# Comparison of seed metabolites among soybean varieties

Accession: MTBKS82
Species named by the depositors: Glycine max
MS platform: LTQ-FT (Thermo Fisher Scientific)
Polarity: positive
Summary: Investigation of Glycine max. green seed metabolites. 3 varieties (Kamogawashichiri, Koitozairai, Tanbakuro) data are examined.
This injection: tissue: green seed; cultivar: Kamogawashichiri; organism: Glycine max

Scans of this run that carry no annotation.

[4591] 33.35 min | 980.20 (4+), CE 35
1274.88:928 1274.00:603 1216.75:963 1215.81:873 1207.70:332 1206.69:607 1154.27:448 962.01:225 958.25:330 955.93:419 951.18:246 934.13:999 929.61:335 927.28:249

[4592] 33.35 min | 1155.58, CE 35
1009.15:238 990.89:495 982.14:137 981.32:508 980.35:165 742.86:288 731.22:192 725.27:552 585.24:284 581.39:411 566.89:256 441.26:175 423.49:999 405.20:148

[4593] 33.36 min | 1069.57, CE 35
981.19:59 923.15:999 906.95:47 761.28:44 742.87:180 730.91:96 725.18:705 599.41:142 581.42:810 566.98:481 549.07:74 441.23:46 423.40:647 405.43:153

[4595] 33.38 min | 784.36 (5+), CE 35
957.02:145 956.11:999 955.46:127 952.60:55 951.74:46 944.34:134 943.72:76 765.10:72 759.39:46

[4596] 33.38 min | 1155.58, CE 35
1008.74:427 990.87:417 981.65:120 743.09:212 730.93:170 725.23:652 617.29:112 599.24:184 584.96:605 581.26:568 566.84:330 441.28:238 423.48:999 405.44:309

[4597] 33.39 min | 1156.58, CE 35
1008.98:547 990.60:164 980.74:116 760.79:106 742.99:371 731.24:241 724.99:587 599.19:129 584.92:420 581.39:552 566.85:654 441.33:253 423.38:999 405.54:158

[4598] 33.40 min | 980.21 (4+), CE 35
1275.45:321 1274.59:771 1273.79:240 1225.32:250 1216.90:742 1216.18:794 1206.71:415 1154.40:234 956.59:283 955.83:589 952.23:234 951.25:460 934.22:999 922.92:288

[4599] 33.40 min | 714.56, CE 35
696.38:999 573.43:55 534.43:169

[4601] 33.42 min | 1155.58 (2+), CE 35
1307.19:135 1008.96:407 990.88:395 743.40:134 742.57:274 731.21:324 725.13:568 599.45:184 585.05:416 581.34:446 567.09:475 441.26:202 423.42:999 405.43:242

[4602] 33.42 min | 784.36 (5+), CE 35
956.06:999 951.99:84 944.62:94 943.91:183 919.06:40 764.96:61

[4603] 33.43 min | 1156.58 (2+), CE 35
1009.08:551 990.92:519 980.78:183 743.07:360 731.10:346 725.18:807 599.33:188 585.04:610 581.35:719 567.02:521 441.22:248 423.40:999 407.02:148 405.55:194

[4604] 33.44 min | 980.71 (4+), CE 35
1274.69:488 1273.96:534 1268.61:215 1216.72:659 1215.88:999 1210.19:215 1206.49:215 1202.47:211 1201.31:247 1154.48:252 957.34:237 955.75:637 934.27:771 909.38:228

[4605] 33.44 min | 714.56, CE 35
696.37:999 573.54:45 534.53:143

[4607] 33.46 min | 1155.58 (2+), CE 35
1009.02:622 990.80:761 981.07:208 760.89:248 742.68:303 731.04:322 725.19:690 599.29:169 585.13:279 581.35:709 566.98:639 441.33:361 423.39:999 405.45:378

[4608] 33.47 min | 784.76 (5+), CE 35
956.24:999 955.47:98 952.74:41 951.93:58 948.82:49 944.17:241 765.01:97

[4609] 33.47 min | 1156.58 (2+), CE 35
1307.61:205 1008.93:723 990.81:461 980.62:497 760.98:217 742.88:650 731.19:300 725.23:779 584.94:749 581.43:839 567.11:602 441.28:251 423.39:999 405.42:253

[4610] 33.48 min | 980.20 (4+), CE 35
1274.24:566 1216.94:543 1215.93:741 1207.16:382 1206.33:274 1201.31:261 1154.17:287 955.88:452 951.99:186 951.04:303 948.65:212 934.88:310 934.01:999 929.60:234

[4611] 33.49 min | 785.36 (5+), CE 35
956.30:999 955.50:173 944.97:56 944.11:188 764.82:52

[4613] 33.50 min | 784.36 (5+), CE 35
956.30:999 955.58:356 952.28:69 944.48:100 943.78:138 919.48:61 764.93:73

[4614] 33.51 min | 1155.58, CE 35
1008.90:208 990.84:203 981.83:210 980.56:116 967.06:156 742.61:215 725.12:401 599.33:156 584.87:248 581.41:451 566.94:214 441.37:291 423.46:999 405.52:166

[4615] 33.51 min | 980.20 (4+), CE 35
1274.56:342 1273.71:421 1216.68:999 1215.68:647 1212.34:326 1211.55:279 1206.60:285 1153.88:397 962.62:257 956.61:463 955.63:224 948.89:249 944.09:256 934.24:795

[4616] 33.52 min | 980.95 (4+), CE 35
1274.83:394 1274.13:500 1216.82:759 1215.90:999 1212.22:201 1206.59:284 1202.06:231 1201.15:214 956.03:502 949.15:200 934.86:336 934.12:819 930.12:355 927.10:214

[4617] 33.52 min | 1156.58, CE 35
1008.88:397 990.99:329 980.68:999 743.13:212 742.53:105 731.13:247 725.13:556 585.31:262 584.55:134 581.39:440 566.98:247 441.21:164 423.31:705 405.44:119

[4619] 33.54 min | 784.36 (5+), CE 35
956.17:999 955.42:68 944.76:109 943.96:142 938.50:46 765.08:68

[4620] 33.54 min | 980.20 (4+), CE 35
1275.22:298 1274.28:601 1269.33:264 1268.09:257 1216.77:853 1215.93:999 1207.32:553 1206.28:256 1154.03:317 955.86:584 950.07:219 943.99:299 934.47:815 933.77:349

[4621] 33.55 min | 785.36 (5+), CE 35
956.21:999 955.39:83 952.07:90 944.89:45 944.01:193 765.15:75

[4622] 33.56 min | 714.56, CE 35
696.39:999 573.50:45 534.39:162

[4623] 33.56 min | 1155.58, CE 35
1010.73:195 1009.04:344 991.00:142 982.27:634 981.47:843 980.56:999 742.88:251 731.06:146 725.30:188 584.79:153 581.21:236 441.33:327 423.51:562 405.56:169

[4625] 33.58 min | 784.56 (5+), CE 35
957.32:51 956.50:691 955.86:999 952.91:74 952.30:60 951.50:75 944.16:376 938.72:40 938.02:59 919.31:64 765.19:115

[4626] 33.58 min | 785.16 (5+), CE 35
956.21:999 955.44:158 952.44:53 951.64:42 949.02:53 944.71:67 943.94:201 764.89:71

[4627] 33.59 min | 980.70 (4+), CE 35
1274.23:635 1268.11:211 1225.56:154 1217.11:167 1216.28:999 1215.46:186 1207.14:266 1206.27:143 1154.22:233 957.22:184 956.21:502 934.70:271 934.05:717 929.53:133

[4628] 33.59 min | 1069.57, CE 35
923.13:999 761.09:95 742.93:310 731.15:106 725.03:685 713.09:70 599.34:254 585.10:163 581.29:664 567.11:594 549.30:150 441.43:261 423.33:784 405.38:153

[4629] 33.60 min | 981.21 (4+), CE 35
1275.03:216 1274.18:859 1269.64:281 1217.04:284 1216.24:999 1215.62:238 1211.95:160 1207.07:290 1153.88:184 955.74:466 951.72:190 934.77:162 934.12:602 909.77:154

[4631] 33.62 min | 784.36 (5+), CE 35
956.16:999 952.31:45 948.72:52 944.49:127 943.75:108 919.15:43 764.99:52

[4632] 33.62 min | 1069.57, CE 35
923.09:999 761.09:61 742.99:372 731.28:75 725.20:616 617.34:84 599.41:181 585.09:107 581.37:715 567.06:692 549.06:112 441.33:297 423.29:866 405.46:143

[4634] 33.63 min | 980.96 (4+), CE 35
1274.78:521 1273.99:530 1258.97:168 1216.54:999 1215.68:593 1206.80:414 1154.01:397 957.00:255 956.12:512 955.26:181 948.56:238 934.61:413 933.96:503 929.52:328

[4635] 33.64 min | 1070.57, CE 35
924.26:219 923.13:999 742.93:250 726.23:127 725.10:687 599.28:137 585.02:156 581.32:540 567.03:626 549.10:116 441.28:203 424.35:137 423.32:723 405.40:109

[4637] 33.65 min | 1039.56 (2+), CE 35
889.10:121 760.82:214 743.29:300 742.66:243 730.80:214 725.16:858 599.31:122 585.12:187 581.34:916 567.03:624 549.05:121 441.40:144 423.33:999 405.41:188

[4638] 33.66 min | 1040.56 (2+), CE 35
906.96:199 863.04:123 761.26:121 760.61:119 742.89:654 730.91:404 725.10:999 599.45:112 584.77:308 581.40:626 567.00:639 441.33:126 423.41:945 405.48:235

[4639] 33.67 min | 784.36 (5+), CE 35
956.51:999 955.81:986 952.63:142 951.65:48 949.18:46 944.80:103 944.00:387 919.30:109 905.44:45 765.03:182

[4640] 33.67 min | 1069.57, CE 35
923.28:789 922.53:94 743.19:257 742.57:98 725.31:577 724.66:98 599.38:241 585.07:172 581.42:796 567.21:519 549.30:115 441.48:284 423.42:999 405.54:117

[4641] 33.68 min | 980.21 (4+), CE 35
1274.70:579 1273.94:502 1268.30:245 1216.94:543 1216.01:999 1206.79:285 1201.35:385 1154.34:295 956.86:292 955.82:421 951.55:275 934.57:576 930.02:334 922.97:251

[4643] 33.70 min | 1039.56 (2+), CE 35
893.26:107 888.86:168 761.05:160 743.07:459 742.38:155 731.28:164 725.17:718 599.42:179 584.96:283 581.45:876 567.11:609 441.20:137 423.33:999 405.39:280

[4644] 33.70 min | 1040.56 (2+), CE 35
907.19:213 893.16:179 889.10:150 863.10:109 760.99:192 742.96:744 731.00:435 725.12:963 584.91:294 581.32:754 566.99:714 441.23:136 423.40:999 405.48:209

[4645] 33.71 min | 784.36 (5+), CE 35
956.24:999 955.42:133 952.45:81 944.28:116 943.64:58 764.99:84

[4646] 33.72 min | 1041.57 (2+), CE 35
906.98:498 893.00:378 744.01:468 743.14:686 731.17:645 726.26:545 725.12:987 585.05:440 582.41:445 581.34:602 568.02:313 567.04:832 424.28:513 423.33:999

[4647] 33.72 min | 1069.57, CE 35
966.26:147 923.09:999 810.99:79 742.95:304 725.23:794 617.52:111 599.42:152 581.30:644 566.89:605 549.43:124 441.38:261 423.46:960 405.48:254 365.27:136

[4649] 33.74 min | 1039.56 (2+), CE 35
907.10:149 892.86:111 889.08:86 743.18:513 742.50:150 731.12:246 725.15:782 598.97:78 585.05:294 581.36:750 566.94:749 441.33:191 423.38:999 405.52:256

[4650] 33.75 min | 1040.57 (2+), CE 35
906.96:208 892.98:197 888.78:102 760.88:127 743.00:592 730.94:320 725.10:999 713.16:68 585.01:309 581.34:663 567.04:520 441.21:152 423.33:737 405.47:164

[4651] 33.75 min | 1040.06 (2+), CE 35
907.27:103 893.15:104 761.11:127 742.93:586 731.16:267 725.15:868 599.28:111 584.75:201 581.39:777 567.05:574 566.33:117 441.31:112 423.49:999 405.38:172

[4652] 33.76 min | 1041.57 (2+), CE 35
906.94:347 889.02:310 743.95:379 742.99:771 731.20:481 726.26:548 725.09:999 584.84:449 582.48:286 581.33:565 568.15:333 567.00:942 424.41:330 423.36:934

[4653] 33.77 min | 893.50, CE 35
760.77:88 742.91:280 725.20:903 724.56:71 617.08:56 599.13:69 584.95:111 581.35:726 567.04:417 549.18:70 441.40:107 423.45:999 405.45:293 365.35:63

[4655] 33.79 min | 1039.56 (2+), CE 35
907.00:166 892.98:91 888.79:99 743.10:463 731.29:198 725.17:999 599.27:168 584.93:294 581.42:831 567.03:729 441.24:128 423.37:871 405.37:192 365.52:91

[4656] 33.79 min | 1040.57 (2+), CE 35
906.96:219 893.01:112 889.11:95 760.84:192 742.95:754 730.99:391 725.06:999 599.33:121 585.10:355 581.36:794 566.90:724 441.30:170 423.39:965 405.45:266

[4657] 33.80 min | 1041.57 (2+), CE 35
907.15:317 893.21:377 762.01:318 744.00:508 742.94:583 731.18:336 726.18:628 725.17:618 582.45:525 581.33:576 568.00:325 566.91:600 424.43:736 423.43:999

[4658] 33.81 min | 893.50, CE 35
743.24:208 742.62:113 725.19:999 599.36:207 584.76:151 581.31:856 567.04:663 549.28:55 441.23:83 423.34:991 407.56:50 405.28:220 365.33:62

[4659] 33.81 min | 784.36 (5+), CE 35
956.36:999 955.64:532 953.09:57 952.34:61 948.94:51 944.40:141 943.73:121 938.10:57 919.21:64 764.88:99

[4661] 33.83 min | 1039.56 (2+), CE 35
907.21:145 892.82:111 889.21:84 742.97:457 731.04:281 725.09:656 585.03:283 581.46:640 567.00:598 549.14:92 441.22:92 423.45:999 405.49:221 365.45:78

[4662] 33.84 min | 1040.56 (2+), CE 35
907.03:148 893.06:175 874.85:145 761.04:323 743.07:716 742.42:251 731.03:455 725.18:944 585.18:277 581.43:746 566.94:859 549.00:169 423.34:999 405.42:245

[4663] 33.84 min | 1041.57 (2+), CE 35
906.98:542 892.87:384 743.88:560 742.85:915 732.02:423 731.00:704 726.25:883 725.08:617 584.85:613 582.46:460 581.35:442 568.02:453 566.95:757 423.42:999
